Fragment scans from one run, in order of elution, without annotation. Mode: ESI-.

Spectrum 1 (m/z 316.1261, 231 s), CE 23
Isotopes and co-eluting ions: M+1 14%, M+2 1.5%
mz <- c(107.9938, 109.0020, 136.0342, 177.0712, 178.0819, 200.9565, 206.1136, 242.0492, 288.0977, 316.1258)
rel <- c(999, 56, 81, 90, 190, 53, 73, 52, 390, 381)

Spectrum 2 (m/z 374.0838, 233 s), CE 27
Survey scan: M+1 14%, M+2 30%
mz <- c(107.9952, 178.0724, 206.1163, 245.0337, 288.0894, 289.0947, 316.0795, 316.1237, 317.1288)
rel <- c(999, 102, 77, 48, 199, 43, 100, 543, 94)

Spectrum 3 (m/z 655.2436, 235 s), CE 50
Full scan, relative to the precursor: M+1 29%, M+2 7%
mz <- c(107.9945, 109.0010, 178.0539, 178.0821, 206.1155, 229.0239, 288.0950, 289.1000, 316.1255, 317.1290)
rel <- c(999, 165, 82, 271, 121, 69, 487, 75, 873, 73)

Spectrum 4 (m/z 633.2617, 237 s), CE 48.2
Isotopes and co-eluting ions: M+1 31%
mz <- c(107.9940, 109.0015, 177.0745, 178.0830, 206.1088, 229.0249, 288.0939, 289.0980, 316.1244, 317.1304)
rel <- c(999, 69, 95, 131, 75, 64, 528, 103, 678, 134)

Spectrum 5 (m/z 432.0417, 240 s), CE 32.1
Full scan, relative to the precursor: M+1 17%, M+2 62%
mz <- c(107.9950, 212.9833, 251.0082, 287.0757, 288.0759, 288.0948, 309.0631, 316.1248, 317.1038, 317.1293)
rel <- c(988, 132, 130, 121, 160, 171, 137, 999, 159, 309)

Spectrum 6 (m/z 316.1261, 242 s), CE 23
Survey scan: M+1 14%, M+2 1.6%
mz <- c(107.9951, 177.0760, 178.0818, 200.9915, 206.1145, 229.0213, 288.0950, 289.0994, 316.1293)
rel <- c(999, 57, 241, 47, 83, 52, 256, 76, 106)

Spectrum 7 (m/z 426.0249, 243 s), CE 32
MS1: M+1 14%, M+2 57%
mz <- c(154.8955, 172.8616, 182.9246, 188.8539, 190.8509, 258.9182, 284.9332, 302.9320, 304.9580, 314.9689)
rel <- c(224, 407, 429, 999, 611, 277, 323, 243, 327, 219)

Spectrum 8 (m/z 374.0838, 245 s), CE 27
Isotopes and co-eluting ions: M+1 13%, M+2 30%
mz <- c(107.9951, 108.9897, 109.0023, 178.0810, 206.1152, 288.0733, 288.0945, 289.0989, 316.1262, 317.1292)
rel <- c(999, 80, 99, 162, 84, 272, 359, 123, 866, 164)

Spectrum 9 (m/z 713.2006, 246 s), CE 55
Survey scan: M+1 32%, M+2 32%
mz <- c(107.9949, 109.0028, 178.0838, 288.0959, 310.0789, 316.1260, 317.1316)
rel <- c(499, 61, 122, 362, 44, 999, 100)

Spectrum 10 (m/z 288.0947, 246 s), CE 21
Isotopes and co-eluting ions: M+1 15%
mz <- c(114.9976, 116.9892, 128.0120, 134.0190, 148.0024, 177.0726, 223.8758, 228.9840, 231.0285, 288.0974)
rel <- c(357, 388, 326, 318, 504, 410, 309, 284, 496, 999)

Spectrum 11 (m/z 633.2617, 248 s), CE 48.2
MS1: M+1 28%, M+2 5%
mz <- c(107.9940, 109.0012, 177.0732, 178.0679, 178.0799, 206.1142, 229.0220, 288.0953, 316.1252, 317.1319)
rel <- c(999, 74, 55, 97, 117, 50, 50, 439, 599, 72)

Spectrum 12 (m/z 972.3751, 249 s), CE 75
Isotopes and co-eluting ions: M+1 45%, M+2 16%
mz <- c(107.9948, 109.0005, 177.0739, 178.0836, 229.0195, 288.0942, 289.0990, 316.1246, 317.1299, 318.1291)
rel <- c(967, 130, 61, 171, 107, 515, 88, 999, 219, 56)

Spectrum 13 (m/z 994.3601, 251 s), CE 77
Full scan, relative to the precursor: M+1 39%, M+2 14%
mz <- c(107.9946, 109.0014, 178.0803, 206.1129, 229.0240, 257.0518, 288.0942, 289.0991, 316.1256, 317.1293)
rel <- c(790, 59, 100, 93, 51, 69, 330, 54, 999, 161)

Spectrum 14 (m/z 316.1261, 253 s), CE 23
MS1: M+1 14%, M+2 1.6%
mz <- c(107.9952, 109.0014, 178.0615, 178.0803, 229.0229, 288.0944)
rel <- c(999, 43, 46, 156, 51, 214)

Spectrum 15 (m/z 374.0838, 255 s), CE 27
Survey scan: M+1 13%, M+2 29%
mz <- c(107.9929, 108.9960, 178.0817, 206.1137, 257.0530, 266.9724, 288.0948, 289.0992, 316.1259, 317.1272)
rel <- c(970, 123, 201, 85, 57, 55, 587, 129, 999, 149)

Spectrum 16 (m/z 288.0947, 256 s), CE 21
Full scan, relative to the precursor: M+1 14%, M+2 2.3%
mz <- c(109.0379, 178.0650, 184.9465, 187.0018, 204.9649, 222.9905, 240.9792, 247.9968, 250.0055, 288.0952)
rel <- c(482, 819, 433, 388, 506, 561, 370, 368, 378, 999)

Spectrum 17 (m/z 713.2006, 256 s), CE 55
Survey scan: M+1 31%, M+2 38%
mz <- c(107.9936, 109.0023, 178.0588, 178.0774, 206.1125, 288.0936, 316.1243, 317.1221)
rel <- c(553, 112, 53, 110, 64, 240, 999, 115)

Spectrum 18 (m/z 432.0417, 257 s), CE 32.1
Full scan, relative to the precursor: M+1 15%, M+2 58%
mz <- c(107.9943, 109.0037, 178.0786, 206.1140, 225.0267, 288.0943, 289.0986, 304.9496, 316.1262, 317.1256)
rel <- c(324, 114, 139, 160, 94, 423, 99, 172, 999, 282)

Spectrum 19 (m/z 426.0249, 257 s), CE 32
mz <- c(172.8612, 182.9254, 188.8544, 190.8512, 258.9206, 275.9207, 284.9323, 303.9550, 304.9579, 305.9585)
rel <- c(375, 505, 999, 779, 189, 175, 171, 178, 316, 209)

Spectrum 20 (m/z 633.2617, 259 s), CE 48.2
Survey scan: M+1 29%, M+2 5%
mz <- c(107.9946, 109.0032, 178.0824, 206.1149, 244.0330, 288.0945, 289.1007, 316.0618, 316.1246, 317.1321)
rel <- c(999, 144, 91, 132, 51, 487, 50, 51, 617, 134)

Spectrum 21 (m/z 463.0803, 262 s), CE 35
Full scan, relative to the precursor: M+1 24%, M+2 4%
mz <- c(150.9975, 178.9882, 243.0175, 255.0249, 256.0279, 271.0194, 271.9970, 300.0209, 301.0276, 302.0327)
rel <- c(147, 101, 66, 150, 67, 347, 81, 999, 376, 103)

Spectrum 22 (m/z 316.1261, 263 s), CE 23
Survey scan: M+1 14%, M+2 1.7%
mz <- c(107.9937, 109.0024, 137.0226, 149.0204, 177.0753, 178.0827, 243.8188, 288.0976, 289.0955, 316.1252)
rel <- c(999, 109, 52, 72, 105, 325, 54, 329, 115, 166)

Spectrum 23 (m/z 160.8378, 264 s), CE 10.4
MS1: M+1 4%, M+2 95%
mz <- c(115.0125, 118.0280, 143.8502, 160.8374)
rel <- c(186, 640, 294, 999)

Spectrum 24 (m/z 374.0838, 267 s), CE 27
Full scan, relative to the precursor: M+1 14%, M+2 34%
mz <- c(107.9950, 109.0017, 177.0660, 177.0764, 178.0826, 288.0650, 288.0904, 289.0991, 316.0866, 316.1257)
rel <- c(999, 113, 75, 107, 167, 159, 514, 97, 95, 991)

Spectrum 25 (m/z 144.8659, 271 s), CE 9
mz <- c(102.0321, 109.0408, 116.8872, 117.0223, 117.0567, 144.8667)
rel <- c(149, 318, 534, 78, 321, 999)

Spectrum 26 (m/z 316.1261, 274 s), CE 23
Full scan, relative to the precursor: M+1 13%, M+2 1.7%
mz <- c(107.9945, 108.9892, 109.0254, 178.0413, 178.0834, 179.0878, 200.9916, 206.0931, 288.0928, 316.1228)
rel <- c(999, 137, 156, 104, 270, 110, 140, 128, 445, 342)

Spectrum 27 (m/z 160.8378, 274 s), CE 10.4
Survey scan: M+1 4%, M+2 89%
mz <- c(118.0046, 142.9702, 143.8553, 160.8371)
rel <- c(262, 109, 367, 999)

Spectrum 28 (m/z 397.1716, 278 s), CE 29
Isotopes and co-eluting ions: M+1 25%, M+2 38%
mz <- c(112.9825, 121.0091, 164.9787, 194.9879, 203.0155, 237.0054, 258.9770, 282.9809, 294.9664, 296.9890)
rel <- c(694, 666, 526, 679, 569, 682, 519, 679, 999, 592)

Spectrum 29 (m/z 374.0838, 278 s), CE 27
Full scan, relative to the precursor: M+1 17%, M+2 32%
mz <- c(107.9736, 107.9939, 109.0035, 178.0825, 178.9899, 180.9849, 221.0435, 288.0495, 288.0966, 316.1277)
rel <- c(189, 999, 123, 199, 120, 105, 107, 224, 266, 805)

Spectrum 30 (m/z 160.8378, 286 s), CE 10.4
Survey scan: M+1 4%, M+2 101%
mz <- c(116.0343, 119.0049, 123.8933, 129.8645, 135.0234, 160.8389)
rel <- c(173, 61, 157, 26, 47, 999)

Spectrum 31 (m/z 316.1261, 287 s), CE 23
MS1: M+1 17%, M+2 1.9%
mz <- c(107.9929, 137.0182, 178.0782, 202.0140, 203.0704, 214.9896, 219.8417, 244.0303, 288.0941, 316.1257)
rel <- c(999, 215, 195, 166, 148, 260, 151, 148, 462, 310)

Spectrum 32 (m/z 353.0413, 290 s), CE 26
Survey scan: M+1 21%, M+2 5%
mz <- c(144.8680, 195.0283, 202.9811, 271.0688, 281.1917, 289.0832, 301.2129, 314.9810, 315.1939, 353.0417)
rel <- c(93, 151, 119, 91, 96, 122, 72, 110, 77, 999)

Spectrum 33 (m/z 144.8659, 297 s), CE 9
mz <- c(144.8648)
rel <- c(999)

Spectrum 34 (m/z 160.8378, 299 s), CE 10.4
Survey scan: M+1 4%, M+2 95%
mz <- c(118.0269, 118.8986, 145.8869, 160.8374)
rel <- c(139, 15, 163, 999)

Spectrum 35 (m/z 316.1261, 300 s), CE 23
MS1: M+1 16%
mz <- c(107.9947, 179.0898, 220.9799, 228.9637, 266.9807, 278.9453, 283.2000, 288.0957, 298.9874, 316.1224)
rel <- c(999, 96, 109, 104, 99, 94, 245, 123, 159, 192)

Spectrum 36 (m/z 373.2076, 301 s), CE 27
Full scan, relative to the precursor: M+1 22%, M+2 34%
mz <- c(107.9951, 125.0888, 137.0218, 188.1077, 214.9913, 228.9863, 266.9820, 284.9489, 288.0984, 297.1064)
rel <- c(999, 412, 352, 449, 347, 443, 457, 354, 383, 412)

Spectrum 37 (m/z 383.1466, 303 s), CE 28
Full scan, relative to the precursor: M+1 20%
mz <- c(241.1306, 241.1579, 242.9987, 266.9723, 321.2368, 349.1964, 355.1254, 355.1458, 356.1497, 383.1437)
rel <- c(59, 99, 63, 61, 142, 83, 69, 135, 60, 999)

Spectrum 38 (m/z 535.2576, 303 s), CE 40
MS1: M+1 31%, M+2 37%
mz <- c(112.9841, 118.9393, 151.0546, 153.0422, 158.9172, 190.9899, 228.0089, 247.0367, 261.0093, 285.0111)
rel <- c(977, 810, 682, 719, 634, 999, 736, 803, 964, 660)

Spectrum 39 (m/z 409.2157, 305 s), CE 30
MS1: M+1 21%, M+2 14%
mz <- c(121.0605, 189.1140, 215.1759, 271.2008, 283.1996, 284.2024, 301.2126, 319.2241, 321.2249, 375.0253)
rel <- c(324, 64, 173, 194, 999, 340, 146, 127, 71, 79)

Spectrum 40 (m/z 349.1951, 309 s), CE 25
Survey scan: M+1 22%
mz <- c(107.0469, 109.0628, 195.0344, 215.1411, 241.1546, 259.1984, 269.1770, 271.1633, 271.1780, 290.9850)
rel <- c(999, 370, 298, 285, 996, 399, 636, 518, 329, 331)

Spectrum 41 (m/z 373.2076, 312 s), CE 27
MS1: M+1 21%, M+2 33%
mz <- c(100.9967, 193.0447, 215.1656, 248.9772, 266.9837, 283.1987, 286.9641, 295.1779, 305.9910, 309.1758)
rel <- c(904, 602, 632, 842, 999, 554, 558, 879, 805, 890)

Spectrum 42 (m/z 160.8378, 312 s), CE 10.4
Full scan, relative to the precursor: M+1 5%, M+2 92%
mz <- c(103.0479, 118.0238, 120.0288, 132.0214, 142.9876, 160.8376)
rel <- c(215, 188, 189, 320, 518, 999)

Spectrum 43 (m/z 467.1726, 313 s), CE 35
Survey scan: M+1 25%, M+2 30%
mz <- c(121.0616, 269.0337, 271.1988, 283.2010, 284.2025, 289.2115, 299.1954, 301.2073, 319.2216, 377.1829)
rel <- c(164, 117, 161, 999, 232, 155, 424, 174, 237, 159)

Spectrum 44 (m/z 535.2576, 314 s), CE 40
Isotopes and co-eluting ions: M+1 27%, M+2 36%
mz <- c(127.8698, 157.0354, 159.0008, 160.8235, 166.1227, 200.9935, 298.9879, 305.2038, 337.2136, 361.2273)
rel <- c(572, 509, 600, 671, 752, 999, 801, 619, 695, 521)

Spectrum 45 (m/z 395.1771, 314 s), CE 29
mz <- c(121.0604, 123.0809, 271.1984, 283.2029, 284.2041, 287.1965, 288.1960, 289.2125, 319.2192, 335.9871)
rel <- c(235, 273, 331, 999, 517, 412, 195, 301, 183, 224)

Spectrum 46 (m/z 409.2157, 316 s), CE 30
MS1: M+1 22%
mz <- c(109.0639, 121.0614, 215.1754, 271.2013, 283.2006, 284.1599, 284.2044, 289.2117, 301.2081, 319.2234)
rel <- c(94, 183, 107, 186, 999, 90, 207, 92, 131, 80)

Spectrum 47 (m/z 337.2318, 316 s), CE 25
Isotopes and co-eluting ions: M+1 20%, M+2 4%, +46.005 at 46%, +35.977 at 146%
mz <- c(107.0419, 109.0559, 121.0639, 253.1868, 271.1993, 283.1999, 284.2013, 301.2122, 319.1754, 337.2286)
rel <- c(417, 456, 684, 443, 403, 999, 459, 579, 385, 530)

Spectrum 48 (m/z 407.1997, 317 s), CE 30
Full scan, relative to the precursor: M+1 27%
mz <- c(121.0624, 139.0728, 215.1749, 271.2009, 283.2002, 284.2035, 287.1946, 289.2108, 299.1967, 301.2111)
rel <- c(227, 54, 113, 225, 999, 235, 57, 61, 87, 128)

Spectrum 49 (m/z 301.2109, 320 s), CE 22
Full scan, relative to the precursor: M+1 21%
mz <- c(121.0611, 215.1663, 257.1642, 267.8399, 271.1964, 272.1974, 280.9994, 283.1958, 284.2026, 301.2117)
rel <- c(616, 196, 154, 159, 426, 143, 159, 999, 356, 372)

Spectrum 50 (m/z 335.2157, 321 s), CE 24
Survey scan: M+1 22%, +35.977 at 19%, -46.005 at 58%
mz <- c(109.0604, 121.0619, 215.1752, 271.2008, 283.2008, 284.2060, 289.2119, 299.1966, 301.2128, 319.2238)
rel <- c(114, 352, 268, 348, 999, 156, 337, 145, 205, 133)

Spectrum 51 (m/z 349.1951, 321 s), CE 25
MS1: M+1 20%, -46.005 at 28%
mz <- c(107.0434, 109.0607, 191.1383, 242.1436, 257.1813, 269.1850, 271.1642, 271.2052, 272.1219, 272.1597)
rel <- c(999, 548, 609, 482, 523, 567, 912, 835, 901, 560)

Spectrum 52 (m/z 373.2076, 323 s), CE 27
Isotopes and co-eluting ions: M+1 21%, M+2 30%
mz <- c(107.9945, 149.0545, 206.9841, 214.9898, 248.9821, 271.1688, 289.2131, 294.9376, 313.1009, 317.1743)
rel <- c(999, 532, 552, 417, 409, 447, 470, 438, 355, 592)

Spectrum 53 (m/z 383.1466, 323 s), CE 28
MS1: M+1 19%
mz <- c(115.0015, 132.9232, 175.1026, 194.0087, 216.9799, 240.9941, 262.9801, 278.9376, 302.9709, 383.1479)
rel <- c(53, 62, 49, 45, 64, 47, 42, 42, 89, 999)

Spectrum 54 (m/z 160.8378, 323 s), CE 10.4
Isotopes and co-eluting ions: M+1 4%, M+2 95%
mz <- c(100.0061, 116.9163, 116.9361, 118.0115, 135.0558, 142.9911, 146.0623, 160.8397)
rel <- c(146, 838, 287, 109, 220, 259, 239, 999)

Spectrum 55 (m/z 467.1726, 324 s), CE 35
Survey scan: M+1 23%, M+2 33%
mz <- c(121.0610, 139.0716, 271.2006, 273.2192, 283.2015, 289.2135, 299.1917, 301.2142, 319.2205, 320.2233)
rel <- c(290, 180, 283, 248, 999, 176, 216, 346, 223, 219)

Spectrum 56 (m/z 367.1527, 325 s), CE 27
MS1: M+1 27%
mz <- c(198.9931, 216.9819, 240.9567, 244.9557, 257.1651, 259.9830, 266.9813, 282.1449, 287.1601, 367.1502)
rel <- c(33, 41, 31, 29, 36, 36, 57, 35, 74, 999)

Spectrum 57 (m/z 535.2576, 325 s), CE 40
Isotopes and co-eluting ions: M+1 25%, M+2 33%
mz <- c(101.0220, 162.8273, 271.1994, 273.1655, 282.9878, 313.0488, 319.2190, 327.9593, 344.9702, 459.1395)
rel <- c(559, 952, 658, 655, 551, 509, 999, 481, 469, 535)

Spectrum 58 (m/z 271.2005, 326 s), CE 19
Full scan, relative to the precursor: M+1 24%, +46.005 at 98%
mz <- c(121.0634, 169.0015, 182.9812, 204.9624, 204.9814, 205.8439, 216.9577, 245.0214, 256.1511, 271.2003)
rel <- c(191, 54, 72, 57, 95, 100, 55, 59, 62, 999)

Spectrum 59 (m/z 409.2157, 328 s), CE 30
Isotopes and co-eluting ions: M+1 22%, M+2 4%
mz <- c(121.0606, 215.1736, 271.1989, 272.2069, 273.2130, 283.1996, 284.2041, 289.2110, 301.2029, 319.2238)
rel <- c(273, 117, 215, 84, 92, 999, 370, 98, 122, 125)

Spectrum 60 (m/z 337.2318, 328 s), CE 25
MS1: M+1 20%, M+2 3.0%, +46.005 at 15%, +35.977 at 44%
mz <- c(116.9868, 121.0581, 237.1557, 271.2026, 283.2005, 284.2069, 289.2119, 292.1940, 319.2189, 337.2303)
rel <- c(337, 237, 234, 630, 999, 442, 479, 230, 241, 243)

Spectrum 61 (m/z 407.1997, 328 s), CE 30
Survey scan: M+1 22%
mz <- c(121.0614, 215.1751, 271.2010, 283.2009, 284.2031, 287.1967, 289.2126, 299.1975, 301.2126, 319.2211)
rel <- c(286, 129, 315, 999, 310, 106, 100, 216, 112, 102)

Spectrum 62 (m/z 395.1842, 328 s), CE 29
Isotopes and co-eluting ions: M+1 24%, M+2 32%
mz <- c(121.0627, 203.1403, 259.1772, 271.1902, 283.1633, 283.2001, 289.1954, 299.1922, 319.2197, 335.2174)
rel <- c(350, 290, 245, 657, 237, 999, 303, 446, 383, 295)

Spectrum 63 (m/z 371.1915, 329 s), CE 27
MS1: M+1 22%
mz <- c(100.9486, 198.9827, 216.9850, 218.9828, 240.9646, 255.0856, 264.9848, 266.9758, 292.9817, 332.9758)
rel <- c(569, 520, 481, 742, 472, 460, 484, 999, 539, 886)

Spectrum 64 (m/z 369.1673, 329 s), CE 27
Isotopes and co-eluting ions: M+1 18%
mz <- c(123.0192, 187.1115, 216.9548, 216.9828, 224.9834, 265.9890, 272.9684, 301.9759, 332.9874, 369.1627)
rel <- c(61, 28, 29, 33, 33, 31, 32, 35, 29, 999)

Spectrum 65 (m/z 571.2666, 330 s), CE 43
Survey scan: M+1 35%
mz <- c(101.0193, 113.0217, 123.0773, 164.0688, 271.2044, 283.2023, 297.2095, 301.2089, 319.2208, 320.2195)
rel <- c(640, 782, 381, 304, 554, 471, 271, 687, 999, 487)

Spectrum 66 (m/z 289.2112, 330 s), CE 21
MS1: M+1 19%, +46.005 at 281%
mz <- c(120.0519, 126.9705, 148.0826, 221.1449, 240.9839, 250.9930, 259.1997, 271.1988, 272.2041, 289.2134)
rel <- c(205, 245, 217, 205, 205, 210, 278, 465, 357, 999)

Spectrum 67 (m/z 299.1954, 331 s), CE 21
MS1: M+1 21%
mz <- c(121.0623, 203.1391, 215.1703, 227.8714, 241.1563, 271.1989, 272.2046, 283.2003, 284.2013, 299.1932)
rel <- c(254, 121, 141, 78, 129, 347, 75, 999, 125, 80)

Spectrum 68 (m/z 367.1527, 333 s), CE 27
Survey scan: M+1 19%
mz <- c(194.9586, 204.9947, 267.0533, 287.1206, 287.1625, 288.8410, 328.9587, 348.9251, 352.0358, 367.1516)
rel <- c(13, 8, 16, 15, 23, 9, 31, 19, 8, 999)

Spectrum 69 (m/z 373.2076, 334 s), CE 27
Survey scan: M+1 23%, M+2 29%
mz <- c(170.9946, 176.9970, 212.9790, 228.9822, 230.9901, 251.1364, 254.9750, 267.9860, 317.0731, 334.9476)
rel <- c(765, 616, 999, 683, 565, 711, 577, 567, 511, 512)

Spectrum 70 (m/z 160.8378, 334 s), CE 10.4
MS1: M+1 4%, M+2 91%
mz <- c(125.8666, 125.8969, 142.8620, 160.8370)
rel <- c(153, 96, 89, 999)

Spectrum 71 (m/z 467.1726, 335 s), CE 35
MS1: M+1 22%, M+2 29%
mz <- c(121.0584, 271.1985, 273.2160, 283.2000, 284.2031, 287.1964, 299.1924, 301.2062, 319.2197, 320.2252)
rel <- c(285, 501, 345, 999, 241, 428, 389, 263, 960, 292)

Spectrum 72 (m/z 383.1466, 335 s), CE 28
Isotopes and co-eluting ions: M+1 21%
mz <- c(173.0559, 179.8359, 206.9795, 231.1610, 233.0868, 234.9971, 254.9810, 276.9874, 324.9796, 383.1453)
rel <- c(117, 115, 76, 93, 78, 79, 88, 74, 79, 999)

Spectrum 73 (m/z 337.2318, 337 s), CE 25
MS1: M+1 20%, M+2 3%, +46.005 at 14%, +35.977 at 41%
mz <- c(121.0618, 271.2009, 272.2045, 273.2143, 283.1967, 284.2032, 289.2063, 319.1916, 319.2234, 337.2316)
rel <- c(449, 337, 266, 290, 999, 445, 267, 263, 297, 310)

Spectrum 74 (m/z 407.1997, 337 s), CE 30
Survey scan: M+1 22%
mz <- c(121.0618, 271.2009, 273.2162, 283.1999, 284.2023, 287.1961, 299.1968, 300.1983, 301.2115, 319.2173)
rel <- c(329, 406, 169, 999, 243, 166, 178, 105, 133, 220)

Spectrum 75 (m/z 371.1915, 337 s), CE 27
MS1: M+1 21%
mz <- c(107.9947, 112.0816, 114.0964, 145.0811, 228.9848, 257.9305, 267.9858, 273.0259, 314.9831, 327.1716)
rel <- c(938, 907, 772, 999, 999, 945, 691, 929, 824, 808)

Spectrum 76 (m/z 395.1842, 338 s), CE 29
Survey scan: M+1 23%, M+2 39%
mz <- c(271.2033, 273.2139, 283.1993, 284.1935, 301.2062, 314.9713, 317.2036, 319.1975, 319.2208, 377.1825)
rel <- c(775, 474, 999, 289, 427, 343, 339, 354, 346, 290)

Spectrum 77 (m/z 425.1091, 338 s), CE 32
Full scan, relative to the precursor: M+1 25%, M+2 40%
mz <- c(367.1515, 368.1542, 369.1523)
rel <- c(999, 250, 55)

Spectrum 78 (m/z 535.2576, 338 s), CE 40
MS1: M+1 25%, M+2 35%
mz <- c(101.0176, 146.8570, 159.0226, 170.8601, 196.9665, 247.0098, 271.2053, 319.2218, 337.2265, 346.0140)
rel <- c(450, 580, 517, 476, 560, 481, 591, 999, 498, 491)

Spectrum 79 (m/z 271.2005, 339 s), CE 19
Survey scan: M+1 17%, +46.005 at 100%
mz <- c(121.0616, 122.0633, 134.0337, 189.1221, 204.9853, 225.0034, 232.9827, 233.8525, 235.8552, 271.2004)
rel <- c(169, 74, 76, 132, 109, 78, 127, 73, 67, 999)

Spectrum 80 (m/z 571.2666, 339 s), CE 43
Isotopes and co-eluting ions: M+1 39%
mz <- c(101.0220, 113.0237, 121.0646, 271.1765, 271.2011, 273.2127, 283.1923, 319.2205, 331.2115, 361.2320)
rel <- c(863, 435, 643, 403, 569, 445, 555, 999, 334, 374)

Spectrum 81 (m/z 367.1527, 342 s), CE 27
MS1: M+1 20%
mz <- c(111.0039, 161.8716, 161.8850, 242.9870, 286.9908, 339.9429, 348.9838, 352.9345, 367.1525)
rel <- c(9, 7, 13, 6, 15, 5, 12, 12, 999)

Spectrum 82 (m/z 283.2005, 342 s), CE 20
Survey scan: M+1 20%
mz <- c(121.0495, 121.0615, 174.9924, 204.1461, 205.1066, 215.1735, 241.1349, 241.1568, 266.9679, 283.2001)
rel <- c(105, 226, 71, 56, 59, 153, 63, 97, 51, 999)

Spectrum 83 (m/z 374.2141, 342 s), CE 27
mz <- c(154.9877, 204.9803, 205.9783, 240.9817, 271.0616, 272.9912, 284.0843, 316.9810, 319.2217, 354.9548)
rel <- c(999, 779, 718, 847, 926, 886, 716, 626, 762, 678)

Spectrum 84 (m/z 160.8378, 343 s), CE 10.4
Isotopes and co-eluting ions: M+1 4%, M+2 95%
mz <- c(118.0241, 118.0420, 119.0782, 120.9326, 142.9868, 143.8596, 160.8369)
rel <- c(210, 66, 259, 363, 429, 326, 999)

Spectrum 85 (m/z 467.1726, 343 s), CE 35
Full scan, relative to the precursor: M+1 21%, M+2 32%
mz <- c(121.0611, 271.1997, 283.1668, 283.1993, 287.1973, 299.1968, 301.2128, 317.2090, 319.2212, 320.2259)
rel <- c(292, 623, 384, 880, 310, 361, 336, 355, 999, 331)

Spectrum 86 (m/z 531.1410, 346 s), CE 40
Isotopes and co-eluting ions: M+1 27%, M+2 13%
mz <- c(134.0319, 135.0391, 149.0554, 160.0030, 170.8806, 175.0365, 178.0214, 179.0239, 193.0444, 255.2248)
rel <- c(699, 135, 320, 145, 155, 380, 709, 180, 999, 139)

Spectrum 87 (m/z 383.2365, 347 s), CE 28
mz <- c(125.0551, 143.0557, 168.1325, 211.1117, 239.1224, 266.9791, 287.9703, 294.9747, 301.1870, 347.2157)
rel <- c(559, 639, 506, 478, 518, 514, 713, 892, 784, 999)

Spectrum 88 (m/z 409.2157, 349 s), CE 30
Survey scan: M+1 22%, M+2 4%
mz <- c(121.0614, 259.2028, 271.1994, 273.1827, 273.2147, 283.2011, 284.2040, 289.2109, 301.2083, 319.2202)
rel <- c(342, 117, 594, 111, 306, 999, 132, 265, 194, 359)

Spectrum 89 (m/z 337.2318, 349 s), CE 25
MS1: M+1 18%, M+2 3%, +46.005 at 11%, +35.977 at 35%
mz <- c(116.9931, 121.0626, 271.1900, 271.2044, 273.2175, 278.9828, 283.2020, 301.2052, 319.1907, 319.2250)
rel <- c(333, 574, 441, 426, 778, 563, 999, 361, 311, 290)

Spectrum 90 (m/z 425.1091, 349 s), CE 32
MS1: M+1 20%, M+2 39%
mz <- c(367.1517, 368.1551, 369.1588)
rel <- c(999, 280, 111)

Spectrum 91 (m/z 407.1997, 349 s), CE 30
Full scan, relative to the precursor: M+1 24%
mz <- c(121.0617, 259.1999, 271.2005, 272.2045, 273.2165, 283.2008, 284.2037, 287.1981, 299.1950, 319.2229)
rel <- c(318, 206, 567, 181, 397, 999, 196, 284, 324, 373)

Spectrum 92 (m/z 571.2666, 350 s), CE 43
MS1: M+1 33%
mz <- c(101.0231, 121.0605, 188.9689, 201.1608, 271.2015, 273.2143, 283.1986, 301.2074, 319.1749, 319.2216)
rel <- c(720, 567, 468, 395, 967, 507, 648, 501, 408, 999)

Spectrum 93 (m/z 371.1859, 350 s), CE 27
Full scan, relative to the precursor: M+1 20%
mz <- c(100.9534, 124.0453, 204.9807, 216.9817, 251.9948, 266.9803, 267.0010, 278.9783, 294.9935, 315.0063)
rel <- c(763, 386, 406, 416, 405, 999, 430, 584, 412, 398)

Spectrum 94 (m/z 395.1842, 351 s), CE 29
mz <- c(273.1944, 273.2164, 283.1964, 284.1582, 284.2025, 287.1829, 290.9833, 299.1861, 317.1693, 319.2230)
rel <- c(488, 445, 589, 435, 755, 416, 580, 455, 435, 999)

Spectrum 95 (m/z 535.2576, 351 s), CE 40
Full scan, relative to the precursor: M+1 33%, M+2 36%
mz <- c(144.8573, 144.8673, 162.0669, 170.8554, 170.8776, 172.8621, 208.8113, 319.2241, 396.9643, 522.6892)
rel <- c(632, 466, 315, 522, 748, 567, 325, 999, 387, 589)

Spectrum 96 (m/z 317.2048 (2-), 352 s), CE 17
mz <- c(121.0633, 257.1852, 271.2006, 273.2173, 283.2011, 287.1970, 289.2129, 317.2011, 319.2182, 320.2248)
rel <- c(79, 89, 143, 375, 294, 244, 124, 209, 999, 333)

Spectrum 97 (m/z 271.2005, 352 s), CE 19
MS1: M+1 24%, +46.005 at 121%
mz <- c(121.0399, 121.0623, 187.1088, 204.9772, 206.9838, 208.9472, 222.9941, 227.8437, 235.8522, 271.2000)
rel <- c(215, 325, 92, 91, 99, 101, 119, 108, 121, 999)

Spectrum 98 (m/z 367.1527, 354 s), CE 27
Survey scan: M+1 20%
mz <- c(158.2069, 163.8136, 200.0745, 328.9805, 367.1523)
rel <- c(7, 5, 11, 18, 999)

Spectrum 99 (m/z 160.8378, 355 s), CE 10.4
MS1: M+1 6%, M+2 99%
mz <- c(116.9150, 119.0453, 124.9691, 143.8584, 160.8359)
rel <- c(50, 145, 146, 274, 999)

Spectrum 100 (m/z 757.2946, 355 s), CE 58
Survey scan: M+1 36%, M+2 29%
mz <- c(367.1498, 368.1548, 369.1597)
rel <- c(999, 197, 119)

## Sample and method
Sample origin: Homo sapiens
MS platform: Agilent 6550 QTOF
Preparation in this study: Chloroform-methanol (2:1) extraction split into aqueous and organic fractions, reconstituted in methanol-water with reserpine internal standard; HILIC and RPLC on Agilent 6550 Q-TOF, positive and negative ionization.
Clinical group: unexplained infertility
Material: follicular fluid
Method: RPLC negative mode
This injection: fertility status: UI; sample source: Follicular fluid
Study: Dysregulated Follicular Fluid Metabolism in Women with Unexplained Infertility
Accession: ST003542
